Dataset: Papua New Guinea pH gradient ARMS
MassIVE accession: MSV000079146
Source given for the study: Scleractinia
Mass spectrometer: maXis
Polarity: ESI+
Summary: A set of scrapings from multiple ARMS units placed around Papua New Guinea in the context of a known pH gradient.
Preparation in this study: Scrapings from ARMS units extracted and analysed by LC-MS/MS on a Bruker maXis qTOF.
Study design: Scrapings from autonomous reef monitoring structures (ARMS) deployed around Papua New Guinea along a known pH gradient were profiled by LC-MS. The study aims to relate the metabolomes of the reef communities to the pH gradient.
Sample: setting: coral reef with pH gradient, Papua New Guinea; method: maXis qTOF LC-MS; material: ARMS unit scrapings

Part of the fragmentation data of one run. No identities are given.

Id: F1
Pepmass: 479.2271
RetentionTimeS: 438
mass: [119.0832, 137.0466, 147.0451, 151.1100, 154.0600, 208.0610, 211.0341, 227.0967, 230.0876, 242.0610, 246.9967, 263.1413, 291.1635, 300.1685, 309.1752, 324.2234, 333.1540, 349.1497, 364.9810, 365.8331, 369.2479, 386.9550, 405.3132, 419.1970, 421.2654, 435.1393, 435.2390, 435.3802, 437.2051, 439.3262, 441.2796, 463.3087, 477.3441, 479.2308]
abundance: [2, 2, 2, 2, 2, 2, 2, 2, 1, 2, 2, 2, 2, 2, 2, 2, 2, 2, 2, 2, 2, 2, 2, 2, 2, 2, 2, 1, 2, 2, 1, 2, 2, 100]

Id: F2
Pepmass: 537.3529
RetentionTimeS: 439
mass: [107.0841, 109.1014, 119.0840, 131.0858, 133.1008, 137.1422, 145.1024, 147.1117, 163.1115, 165.1322, 173.1343, 175.1472, 182.0754, 189.1573, 191.1441, 191.1854, 195.0962, 203.1428, 205.1576, 208.1846, 215.0866, 227.2438, 229.1528, 231.1341, 239.1809, 245.1888, 247.2346, 257.1901, 285.2209, 369.1181, 414.6501, 475.3029, 477.3336, 493.2983, 535.3777, 537.3558]
abundance: [5, 3, 3, 3, 6, 3, 3, 6, 3, 3, 6, 6, 3, 5, 3, 4, 3, 3, 8, 3, 3, 3, 4, 3, 3, 4, 3, 3, 5, 3, 3, 3, 8, 4, 4, 100]

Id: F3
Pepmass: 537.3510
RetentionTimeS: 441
mass: [107.0840, 119.0834, 121.0988, 123.0819, 131.0834, 133.1008, 142.9352, 147.1161, 163.1176, 163.1460, 173.1389, 177.1253, 183.1133, 186.1393, 187.1504, 201.1681, 203.1449, 205.1603, 206.1649, 211.1237, 211.1642, 236.1678, 239.1801, 271.2018, 273.0897, 279.2034, 303.1341, 368.3114, 393.3230, 401.3203, 437.3400, 438.3584, 477.3301, 515.2352, 517.3787, 537.3546]
abundance: [11, 12, 11, 11, 12, 11, 12, 18, 15, 11, 14, 11, 19, 13, 21, 19, 12, 28, 17, 12, 11, 14, 12, 18, 12, 11, 11, 21, 12, 12, 14, 12, 16, 13, 11, 100]

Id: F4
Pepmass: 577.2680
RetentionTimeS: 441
mass: [127.1106, 479.3496, 495.3444, 496.3504, 497.2268, 497.3557, 575.2704, 575.4144, 577.2687]
abundance: [5, 5, 100, 34, 6, 11, 7, 17, 4]

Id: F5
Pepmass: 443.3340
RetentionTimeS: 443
mass: [109.0999, 123.1173, 126.0694, 129.0679, 155.1041, 163.0351, 168.0898, 173.1274, 177.0855, 186.9574, 188.1348, 189.0011, 190.1602, 213.1748, 219.1095, 219.2008, 233.1891, 239.0668, 248.0957, 251.0984, 253.1809, 259.1917, 271.2379, 286.1407, 288.9248, 299.1934, 365.1727, 369.1611, 370.1662, 390.3408, 393.2164, 425.3189, 441.2356, 441.2820, 441.3247, 443.3373]
abundance: [35, 17, 19, 15, 18, 16, 16, 19, 17, 16, 14, 17, 15, 19, 15, 16, 15, 19, 16, 19, 18, 20, 16, 20, 18, 15, 15, 24, 19, 16, 20, 18, 14, 25, 16, 100]

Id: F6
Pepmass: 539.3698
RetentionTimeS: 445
mass: [105.0815, 111.0578, 121.1029, 147.1173, 161.0894, 169.0330, 173.1353, 184.0760, 186.9560, 205.0406, 211.0919, 221.1528, 231.1308, 243.2080, 246.0561, 262.9218, 290.2457, 309.2982, 317.1739, 336.2919, 361.2682, 369.2249, 471.3279, 477.2195, 479.3527, 480.3476, 481.3590, 482.3488, 483.3792, 496.3204, 497.7059, 521.3682, 522.2429, 537.2670, 537.3650, 539.3734]
abundance: [7, 4, 5, 4, 5, 4, 4, 5, 7, 5, 5, 4, 12, 4, 5, 4, 4, 6, 4, 4, 5, 4, 4, 4, 13, 8, 9, 5, 30, 4, 4, 4, 4, 5, 5, 100]

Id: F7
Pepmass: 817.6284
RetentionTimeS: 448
mass: [173.1378, 279.1677, 311.1943, 321.1806, 326.2041, 336.9341, 341.1703, 347.2121, 348.1978, 355.3008, 357.2420, 358.2119, 358.2410, 359.2413, 368.1583, 385.2300, 401.1126, 406.3230, 410.9212, 436.0484, 462.3105, 467.2919, 478.3658, 482.1821, 483.3820, 484.3891, 485.3954, 493.3018, 513.3617, 549.0938, 650.2557, 685.0873, 685.3426, 748.5149, 751.3304, 800.5765]
abundance: [14, 23, 12, 13, 18, 12, 14, 12, 23, 15, 100, 31, 30, 13, 14, 13, 15, 14, 13, 12, 16, 13, 13, 13, 87, 12, 12, 13, 13, 14, 13, 15, 14, 15, 13, 14]

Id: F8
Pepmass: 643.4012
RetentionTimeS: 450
mass: [325.2002, 341.1789, 342.1822, 343.1831, 347.1951, 359.1867]
abundance: [4, 100, 27, 6, 5, 13]

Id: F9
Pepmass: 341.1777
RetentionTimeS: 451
mass: [93.0673, 105.0012, 112.9864, 118.0844, 119.0171, 124.9924, 131.0855, 133.0756, 134.0346, 137.0296, 137.9941, 147.0449, 148.0046, 153.0257, 159.0048, 159.0374, 160.0479, 165.0213, 172.0347, 179.0801, 184.0410, 191.0780, 193.0490, 194.1328, 205.0835, 206.0622, 211.0670, 242.0827, 243.0758, 251.1584, 252.0771, 261.0760, 286.0803, 317.1728, 319.1975, 341.1779]
abundance: [22, 32, 24, 26, 23, 29, 21, 26, 23, 28, 24, 25, 21, 21, 27, 26, 23, 29, 29, 23, 49, 21, 34, 21, 22, 30, 23, 26, 21, 24, 23, 22, 22, 27, 37, 100]

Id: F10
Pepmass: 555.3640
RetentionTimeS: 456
mass: [135.1151, 137.1294, 145.1014, 167.1031, 174.0400, 177.0194, 187.1126, 231.1272, 243.2142, 250.1123, 257.1420, 279.2345, 291.2264, 293.2848, 301.2141, 307.1637, 324.1992, 325.1881, 330.9266, 337.3036, 341.1707, 359.7718, 371.1702, 409.2734, 427.2502, 439.1547, 475.2592, 487.2610, 487.3840, 496.2729, 500.2621, 552.2188, 552.2604, 553.3324, 553.3859, 555.3716]
abundance: [18, 21, 19, 21, 27, 21, 23, 21, 24, 22, 27, 19, 19, 26, 27, 24, 53, 23, 20, 22, 24, 23, 18, 23, 19, 18, 19, 19, 18, 33, 25, 20, 25, 44, 20, 100]

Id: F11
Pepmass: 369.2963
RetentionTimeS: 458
mass: [110.0637, 141.0663, 155.0122, 161.0943, 168.0896, 174.0371, 176.9794, 185.1277, 191.1355, 210.0866, 211.0511, 214.9169, 227.0304, 230.1054, 245.1171, 246.9057, 268.0350, 268.8992, 268.9253, 273.1880, 285.1819, 303.1864, 305.3728, 308.2906, 324.2015, 328.2311, 337.2264, 354.2586, 369.2940]
abundance: [8, 6, 10, 9, 5, 7, 7, 12, 10, 13, 9, 3, 7, 8, 12, 5, 9, 9, 3, 9, 5, 9, 4, 7, 12, 8, 11, 10, 100]

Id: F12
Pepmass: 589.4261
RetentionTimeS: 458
mass: [135.0015, 135.0587, 142.9327, 159.1200, 179.1411, 189.1323, 220.9277, 231.0785, 250.2285, 302.1920, 307.1595, 308.0636, 315.1776, 317.1806, 323.1971, 324.1979, 335.1974, 339.1918, 366.7430, 369.2742, 383.1664, 431.2451, 453.1900, 469.3203, 507.3181, 509.3159, 511.3795, 514.2097, 524.2407, 530.3278, 571.2593, 586.9966, 587.2425, 587.2762, 587.6911, 589.4272]
abundance: [9, 9, 7, 6, 7, 7, 7, 7, 7, 9, 7, 7, 8, 7, 7, 7, 7, 7, 7, 8, 8, 9, 14, 9, 11, 7, 8, 6, 8, 7, 7, 8, 9, 8, 8, 100]

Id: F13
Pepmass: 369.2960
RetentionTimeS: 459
mass: [109.0992, 110.8543, 122.1057, 126.9602, 153.0979, 173.9268, 187.0416, 201.0391, 204.0726, 214.0483, 219.8877, 233.0552, 237.1288, 295.1311, 297.2067, 299.1414, 311.1943, 327.2293, 337.2118, 337.8077, 339.2420, 345.2036, 357.2014, 360.2018, 367.2233, 369.2989]
abundance: [17, 8, 12, 12, 9, 17, 13, 11, 14, 20, 17, 15, 13, 20, 16, 18, 12, 13, 7, 6, 13, 13, 19, 18, 11, 100]

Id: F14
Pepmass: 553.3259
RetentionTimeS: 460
mass: [109.1033, 115.9637, 121.0984, 133.1006, 159.1175, 173.0827, 184.0731, 191.1410, 192.1384, 197.1108, 210.9008, 215.1854, 239.1373, 246.9620, 259.9385, 262.9214, 284.1476, 286.8815, 288.9211, 315.1317, 325.1338, 337.2556, 351.2720, 355.2220, 356.2242, 365.1478, 375.2720, 408.1664, 419.3146, 497.2126, 523.5483, 527.2662, 549.2289, 551.2433, 551.2960, 553.3287]
abundance: [6, 5, 6, 5, 6, 5, 6, 5, 6, 5, 5, 5, 5, 5, 5, 8, 6, 5, 5, 5, 6, 6, 5, 5, 6, 5, 5, 5, 6, 5, 5, 5, 5, 20, 6, 100]

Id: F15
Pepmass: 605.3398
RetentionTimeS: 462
mass: [137.1163, 158.9657, 477.3319, 478.3399, 537.3547, 538.3601, 539.3574, 603.4071]
abundance: [4, 6, 5, 4, 100, 41, 13, 5]

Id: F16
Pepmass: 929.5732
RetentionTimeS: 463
mass: [221.1230, 238.1289, 239.0604, 252.0672, 294.9568, 329.2159, 336.9222, 391.2138, 394.6617, 421.2036, 469.1479, 481.3652, 519.1451, 537.3551, 538.3608, 539.3629, 540.2966, 540.3891, 554.2214, 593.8585, 613.2858, 648.2324, 927.4240]
abundance: [4, 5, 5, 4, 7, 4, 4, 5, 5, 5, 4, 5, 4, 100, 47, 12, 6, 4, 4, 4, 4, 5, 4]

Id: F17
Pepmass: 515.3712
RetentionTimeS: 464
mass: [107.0870, 109.1009, 119.0833, 123.1148, 133.1018, 135.1161, 145.0965, 147.1172, 161.1338, 163.1098, 163.1468, 165.1288, 165.1509, 173.0724, 183.1132, 189.1203, 191.1494, 193.1605, 201.1639, 207.1347, 208.1412, 213.1675, 245.1934, 246.1965, 265.2047, 273.1684, 296.2504, 309.2203, 340.2594, 347.2999, 351.2635, 359.2453, 437.3344, 481.3542, 513.3918, 513.4673]
abundance: [14, 9, 22, 9, 19, 10, 11, 12, 16, 9, 10, 17, 10, 9, 10, 9, 12, 10, 10, 10, 10, 11, 9, 9, 9, 10, 11, 9, 10, 9, 9, 9, 17, 13, 100, 10]

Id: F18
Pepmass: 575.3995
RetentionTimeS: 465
mass: [126.1296, 127.1038, 158.1024, 163.1468, 193.1217, 235.0647, 247.2467, 257.0970, 263.1280, 278.2042, 289.1221, 299.1949, 300.1943, 301.1891, 305.1137, 307.1291, 311.1908, 319.2503, 323.1931, 324.2337, 341.2254, 377.2910, 381.3376, 391.2177, 400.2003, 435.3256, 473.3169, 487.3262, 495.3397, 497.3705, 511.3558, 518.4425, 537.3593, 555.4419, 559.2412, 575.3950]
abundance: [7, 8, 8, 6, 6, 5, 6, 5, 6, 8, 6, 100, 22, 6, 7, 12, 5, 8, 29, 7, 6, 6, 6, 6, 6, 8, 7, 6, 6, 10, 6, 6, 9, 6, 6, 8]

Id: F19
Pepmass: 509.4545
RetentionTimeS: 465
mass: [93.0691, 95.0861, 111.1143, 122.0353, 123.1107, 135.1172, 143.1088, 149.1332, 153.1274, 163.1468, 166.0652, 195.1681, 199.1754, 201.1322, 211.1466, 219.2102, 220.2143, 221.2177, 237.2240, 238.2224, 241.1018, 255.2307, 306.9398, 311.1908, 326.1861, 353.7119, 359.2128, 373.2106, 397.1485, 435.2758, 453.2367, 473.3386, 477.3130, 488.2976, 494.3455, 507.2716]
abundance: [20, 26, 21, 28, 25, 100, 28, 32, 29, 22, 20, 22, 37, 32, 21, 25, 25, 21, 36, 27, 25, 31, 32, 21, 25, 22, 21, 27, 29, 21, 25, 21, 20, 22, 22, 21]

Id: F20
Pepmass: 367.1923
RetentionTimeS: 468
mass: [91.0561, 95.0163, 95.0919, 98.9752, 105.0011, 109.0646, 117.0700, 119.0171, 119.0854, 121.1024, 123.0111, 123.1149, 124.0137, 131.0194, 134.0390, 135.0488, 137.0300, 139.0127, 142.0086, 145.1036, 151.0083, 161.1674, 165.1329, 171.1145, 178.0294, 179.0372, 182.1878, 191.0376, 191.0722, 197.1359, 219.0651, 238.0828, 262.2183, 275.1354, 277.1163, 367.1956]
abundance: [10, 10, 10, 10, 30, 11, 10, 11, 10, 10, 21, 10, 12, 12, 10, 12, 10, 10, 12, 10, 12, 11, 15, 10, 12, 10, 11, 20, 10, 15, 14, 10, 11, 10, 11, 100]

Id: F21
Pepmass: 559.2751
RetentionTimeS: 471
mass: [113.0972, 114.0580, 123.1173, 135.1151, 141.0666, 149.1301, 192.1801, 196.8961, 199.0272, 219.1774, 220.9340, 222.1930, 235.0590, 236.1465, 243.1305, 252.1498, 258.1356, 288.9205, 291.1382, 292.1430, 293.1554, 318.0994, 332.7321, 371.2585, 373.2014, 419.8860, 463.3688, 479.3474, 480.3472, 481.3627, 483.3682, 499.3280, 515.4027, 537.2626, 543.3374, 557.3750]
abundance: [11, 10, 11, 10, 11, 12, 12, 12, 10, 10, 10, 12, 10, 13, 12, 11, 15, 12, 18, 20, 13, 10, 18, 12, 11, 11, 13, 100, 24, 33, 13, 11, 10, 12, 11, 16]

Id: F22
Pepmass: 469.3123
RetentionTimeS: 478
mass: [120.0759, 131.0015, 135.1198, 165.1640, 185.1037, 189.0448, 191.1497, 193.0861, 213.0483, 217.1991, 239.1347, 240.1730, 255.1229, 261.1527, 277.0971, 281.2470, 282.0486, 290.0798, 313.0831, 315.3055, 319.2403, 320.1905, 328.2208, 337.2084, 340.3187, 403.2367, 424.2365, 436.4026, 437.2293, 451.3203, 453.3057, 467.2240, 467.3026, 467.3467, 467.4520, 469.3148]
abundance: [5, 3, 6, 3, 5, 3, 4, 3, 4, 4, 4, 3, 4, 4, 3, 3, 3, 4, 5, 4, 4, 4, 3, 4, 3, 4, 3, 3, 3, 3, 5, 3, 10, 5, 4, 100]

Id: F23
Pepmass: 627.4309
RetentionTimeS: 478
mass: [143.9890, 197.0889, 203.0310, 203.1785, 206.1080, 249.1409, 288.9189, 297.0906, 307.1880, 324.6968, 325.1417, 325.2112, 326.2128, 339.2160, 339.8636, 344.1993, 349.2094, 350.2162, 356.2211, 436.1989, 483.3768, 489.2842, 491.2760, 492.3662, 534.2225, 537.2598, 547.3427, 548.3403, 563.3870, 567.2861, 581.2111, 587.2692, 607.4237, 623.4395, 624.3640, 625.3988]
abundance: [12, 11, 10, 8, 8, 10, 12, 10, 10, 8, 10, 100, 52, 14, 9, 8, 87, 14, 8, 9, 8, 8, 10, 9, 8, 9, 21, 17, 9, 8, 9, 8, 8, 8, 9, 9]

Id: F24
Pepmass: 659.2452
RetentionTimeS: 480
mass: [72.9090, 109.1011, 145.0987, 151.9720, 165.0612, 183.1049, 193.1077, 199.1471, 226.9552, 251.0537, 269.1470, 281.2061, 313.2124, 325.1371, 331.2663, 340.2057, 369.2202, 375.2264, 376.2270, 384.8937, 394.9026, 423.2028, 481.3604, 481.4258, 505.1783, 539.3621, 599.2310, 600.2216, 601.2227, 627.2380, 632.2489, 641.2216, 650.7783, 655.4366, 657.4202, 659.2463]
abundance: [6, 5, 5, 5, 6, 5, 5, 4, 5, 4, 5, 5, 5, 6, 4, 5, 5, 5, 6, 5, 4, 4, 8, 5, 5, 5, 12, 8, 5, 10, 4, 5, 5, 5, 5, 100]

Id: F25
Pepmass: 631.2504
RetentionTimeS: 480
mass: [109.0928, 173.0790, 181.0907, 197.0045, 226.9498, 231.1357, 262.0538, 277.1858, 289.1577, 317.2122, 361.2371, 363.3015, 375.2242, 418.2472, 511.2448, 524.4681, 527.2383, 533.2527, 534.2485, 536.2053, 537.2225, 538.0918, 538.2323, 540.2285, 547.3644, 549.3432, 555.2391, 556.2363, 569.2366, 570.2525, 572.2267, 581.2251, 587.2641, 589.2692, 629.3937, 631.2463]
abundance: [10, 28, 13, 11, 12, 10, 13, 11, 11, 12, 11, 13, 22, 10, 12, 11, 11, 13, 13, 11, 100, 11, 25, 13, 11, 12, 28, 27, 12, 13, 10, 25, 24, 10, 11, 61]

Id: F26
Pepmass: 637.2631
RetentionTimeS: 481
mass: [97.0659, 108.0581, 121.1070, 142.9397, 159.1224, 164.9175, 200.9486, 225.0315, 226.9560, 235.1408, 281.0993, 287.1712, 344.0506, 349.2678, 367.1963, 369.2061, 370.2105, 375.2261, 437.1999, 499.3177, 520.4105, 559.2329, 560.2347, 588.2721, 589.2329, 592.2634, 597.4084, 608.2511, 609.2801, 619.2526, 619.3299, 620.2498, 621.2579, 635.2642, 635.4103, 637.2706]
abundance: [18, 18, 18, 18, 19, 17, 18, 21, 19, 17, 19, 20, 18, 18, 17, 35, 29, 29, 23, 19, 18, 100, 57, 23, 16, 17, 18, 16, 17, 85, 22, 55, 26, 47, 45, 20]

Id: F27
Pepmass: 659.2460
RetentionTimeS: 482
mass: [109.1012, 137.0953, 149.0910, 152.1145, 193.0000, 208.1268, 213.0973, 216.9171, 253.1553, 292.1437, 299.2016, 307.1037, 327.2257, 340.2041, 349.1677, 353.2554, 384.1253, 385.1713, 392.0251, 393.1962, 409.4016, 411.0341, 433.4300, 481.3594, 514.2051, 547.1274, 551.2129, 559.3447, 581.4406, 584.2128, 599.2081, 608.4087, 617.2335, 627.2253, 657.3710, 659.2476]
abundance: [16, 14, 15, 14, 15, 13, 17, 14, 17, 19, 14, 15, 15, 16, 16, 15, 21, 14, 17, 14, 15, 15, 14, 25, 15, 15, 23, 15, 16, 14, 16, 17, 16, 16, 20, 100]

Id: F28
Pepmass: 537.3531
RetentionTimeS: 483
mass: [95.0883, 103.0555, 114.0984, 130.1237, 158.9597, 167.0853, 169.0486, 179.0216, 194.9322, 200.9495, 225.0858, 231.1400, 235.1750, 241.1022, 247.1720, 262.9208, 265.1176, 269.1248, 295.1453, 301.2212, 304.1088, 304.2268, 316.8552, 327.1687, 372.9208, 379.1728, 388.1776, 392.1637, 403.2845, 475.3245, 477.3316, 478.3397, 481.3637, 495.3071, 535.3403, 537.3555]
abundance: [10, 11, 14, 12, 10, 11, 10, 13, 10, 16, 13, 13, 12, 12, 12, 12, 11, 12, 12, 11, 10, 10, 12, 11, 13, 12, 15, 13, 11, 13, 16, 16, 10, 11, 10, 100]

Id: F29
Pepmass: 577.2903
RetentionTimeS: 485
mass: [93.0730, 117.0679, 121.0941, 126.0560, 133.0916, 143.0827, 157.0857, 158.0275, 173.0881, 220.9279, 233.1982, 236.9268, 259.0026, 293.1585, 294.1544, 301.9225, 307.1284, 308.1319, 309.1175, 311.1316, 329.1447, 345.1322, 371.1661, 373.2126, 376.2407, 400.1609, 405.2809, 414.3862, 421.3755, 463.3898, 476.3226, 497.3506, 520.2299, 530.3787, 553.2993, 559.4159]
abundance: [12, 10, 10, 10, 8, 9, 9, 9, 12, 9, 8, 9, 10, 9, 10, 10, 100, 19, 10, 9, 10, 9, 11, 9, 10, 8, 9, 10, 8, 10, 9, 16, 8, 10, 9, 9]

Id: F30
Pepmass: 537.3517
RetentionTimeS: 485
mass: [105.0733, 117.0722, 122.1014, 157.0957, 159.0649, 185.1251, 190.1328, 191.0999, 201.0816, 209.1561, 215.1389, 221.0906, 231.1392, 245.1266, 258.1450, 263.1056, 292.1508, 295.1245, 298.1649, 319.0089, 329.2162, 360.8709, 362.2029, 365.1709, 403.2961, 407.1943, 417.2148, 434.8361, 466.3033, 477.3429, 478.3241, 508.3781, 523.3166, 534.2449, 535.3374, 537.3586]
abundance: [15, 13, 9, 12, 10, 11, 10, 11, 10, 12, 12, 12, 11, 9, 11, 13, 15, 13, 10, 10, 16, 12, 13, 10, 10, 14, 11, 12, 9, 26, 13, 12, 11, 10, 20, 100]
